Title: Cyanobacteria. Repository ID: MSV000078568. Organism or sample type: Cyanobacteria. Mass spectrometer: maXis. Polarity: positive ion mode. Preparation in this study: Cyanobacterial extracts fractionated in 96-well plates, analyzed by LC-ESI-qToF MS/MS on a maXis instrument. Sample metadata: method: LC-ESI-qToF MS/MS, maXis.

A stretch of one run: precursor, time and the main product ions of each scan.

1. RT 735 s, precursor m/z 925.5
strong (>30%): 925.5 923.6 646.3 645.3 613.2 538.2 537.2 227.0
medium (5-30%): 925.7 925.6 923.7 921.6 787.8 702.8 647.3 614.2 593.3 582.2 566.9 539.2 495.6 430.9 425.5 362.9 243.9 159.0 100.1 85.5

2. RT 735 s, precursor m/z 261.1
strong (>30%): 261.1
medium (5-30%): 259.5 181.0
weak (<5%): 261.1 261.0 259.3 259.2 259.2 259.1 259.0 258.3 255.2 244.6 191.0 190.9 189.0 188.7 179.0 178.0 162.1 145.6 128.9 114.2 79.1

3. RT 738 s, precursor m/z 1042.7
strong (>30%): 906.8 430.9 362.9 227.0
medium (5-30%): 975.8 974.9 974.8 953.5 940.8 907.8 838.8 810.9 770.9 711.1 702.9 700.9 634.9 566.9 523.6 522.6 498.9 420.9 377.3 320.1 229.0 159.0 140.4 81.7

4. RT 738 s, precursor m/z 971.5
strong (>30%): 971.5 729.3 702.9 362.9 227.0
medium (5-30%): 971.6 968.6 967.7 861.5 838.8 833.8 770.8 730.3 707.3 703.0 697.3 634.9 582.4 573.2 566.9 498.9 494.6 466.5 430.9 355.0 315.1 159.0 85.1

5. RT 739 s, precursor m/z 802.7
strong (>30%): 227.0
medium (5-30%): 800.7 770.8 765.9 704.6 702.9 666.8 634.9 566.9 522.6 498.9 497.7 457.0 451.3 430.9 425.3 362.9 307.2 294.9 293.0 257.2 228.0 226.4 216.9 159.0 146.1 130.4 76.4

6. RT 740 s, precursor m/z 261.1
strong (>30%): 261.1
medium (5-30%): 261.0 259.3 259.2 259.1 259.0 247.7 196.1 189.0 168.1 150.4 68.8

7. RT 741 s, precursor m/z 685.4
strong (>30%): 685.4
weak (<5%): 685.6 685.6 685.5 683.4 665.2 659.1 640.9 634.9 634.9 624.2 618.5 614.5 550.8 550.2 523.6 518.7 494.6 479.1 430.9 383.1 258.9 243.9 227.0 203.2 159.0 141.0 134.1

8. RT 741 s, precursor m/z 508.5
strong (>30%): 508.6
medium (5-30%): 508.4 506.6 371.2
weak (<5%): 508.7 506.4 505.3 469.4 469.3 453.9 409.4 401.6 372.2 371.8 341.2 312.0 284.3 282.3 273.1 257.3 256.3 256.3 244.6 242.9 216.9 201.0 159.0 96.9

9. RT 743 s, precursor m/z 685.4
strong (>30%): 685.4
medium (5-30%): 227.0
weak (<5%): 685.6 685.3 683.4 682.6 677.6 676.9 655.9 654.7 598.9 580.7 563.2 544.6 539.2 533.7 494.6 468.3 438.7 428.3 420.9 411.3 362.9 331.2 298.3 294.9 266.0 180.1

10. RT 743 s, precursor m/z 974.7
strong (>30%): 770.9 729.3 702.9 430.9 362.9 227.0
medium (5-30%): 972.6 971.6 906.8 903.6 839.8 838.8 771.9 731.3 730.3 703.9 643.3 641.3 621.3 600.3 573.2 566.9 534.3 498.9 494.6 466.5 363.9 159.0

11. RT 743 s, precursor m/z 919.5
strong (>30%): 919.6 917.5 645.3 537.2 503.3
medium (5-30%): 902.6 901.5 899.6 894.3 857.5 814.5 813.6 646.3 613.2 607.3 591.3 579.3 566.3 565.2 563.3 522.6 520.3 504.2 362.9 294.9 228.0 227.0 117.1

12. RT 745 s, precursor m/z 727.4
strong (>30%): 686.4 685.4
medium (5-30%): 727.7 727.5 727.5 725.6 687.4 660.8 566.9 320.9 294.9 227.0 159.0
weak (<5%): 727.6 723.4 685.8 675.6 673.0 657.4 592.5 587.5 460.9 455.2 339.0 326.2 257.9 242.9 146.1
